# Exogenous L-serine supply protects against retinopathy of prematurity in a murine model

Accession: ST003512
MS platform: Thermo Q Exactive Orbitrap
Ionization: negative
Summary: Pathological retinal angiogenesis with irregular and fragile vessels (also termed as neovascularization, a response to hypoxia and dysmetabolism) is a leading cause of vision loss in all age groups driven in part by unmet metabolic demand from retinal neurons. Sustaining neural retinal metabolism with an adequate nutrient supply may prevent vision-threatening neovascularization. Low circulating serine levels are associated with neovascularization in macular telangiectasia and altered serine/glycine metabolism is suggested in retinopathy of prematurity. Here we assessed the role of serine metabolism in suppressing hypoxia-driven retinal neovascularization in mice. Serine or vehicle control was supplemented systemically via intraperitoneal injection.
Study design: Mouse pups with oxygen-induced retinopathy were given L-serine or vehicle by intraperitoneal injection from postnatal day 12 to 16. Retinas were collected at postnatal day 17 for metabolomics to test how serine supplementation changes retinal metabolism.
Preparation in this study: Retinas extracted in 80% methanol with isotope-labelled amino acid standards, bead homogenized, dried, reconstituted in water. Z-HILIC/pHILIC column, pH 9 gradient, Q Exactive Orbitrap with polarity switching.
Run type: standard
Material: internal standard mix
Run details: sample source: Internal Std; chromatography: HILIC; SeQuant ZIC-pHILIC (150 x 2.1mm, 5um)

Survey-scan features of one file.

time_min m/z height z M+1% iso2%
10.41 178.933 6.6e3 - - -
10.41 222.926 6.5e3 - - -
10.44 178.982 3.7e4 - - -
10.44 176.928 2.3e4 - - -
10.44 175.023 9.6e3 - - -
10.46 216.921 1.4e4 - - -
10.48 156.950 1.2e4 - - -
10.48 159.029 7.5e3 - - -
10.51 149.046 1.4e4 - - -
10.53 337.077 2.4e4 - - -
10.53 313.930 1.5e4 - - -
10.53 197.996 9.1e3 - - -
10.53 354.865 7.1e3 - - -
10.53 166.956 6.4e3 - - -
10.53 180.990 6.3e3 - - -
10.55 293.890 2.1e4 - - -
10.55 294.887 1.4e4 - - -
10.58 244.960 1.7e4 - - -
10.58 203.868 1.6e4 - - -
10.58 254.906 1.5e4 - - -
10.58 195.938 1.4e4 - - -
10.60 256.960 3.6e4 - - -
10.60 162.959 2.6e4 - - -
10.60 204.912 2.5e4 - - -
10.60 234.931 2.5e4 - - -
10.60 156.954 2.3e4 - - -
10.60 194.996 1.9e4 - - -
10.60 228.931 1.5e4 - - -
10.60 205.866 1.4e4 - - -
10.60 312.898 1.2e4 - - -
10.60 256.913 8.7e3 - - -
10.60 196.935 7.9e3 - - -
10.60 358.880 7.5e3 - - -
10.60 316.877 6.9e3 - - -
10.60 164.034 6.5e3 - - -
10.62 159.008 1.4e4 - - -
10.62 304.927 1.4e4 - - -
10.62 206.836 9.6e3 - - -
10.62 342.997 7.9e3 - - -
10.62 262.907 6.8e3 - - -
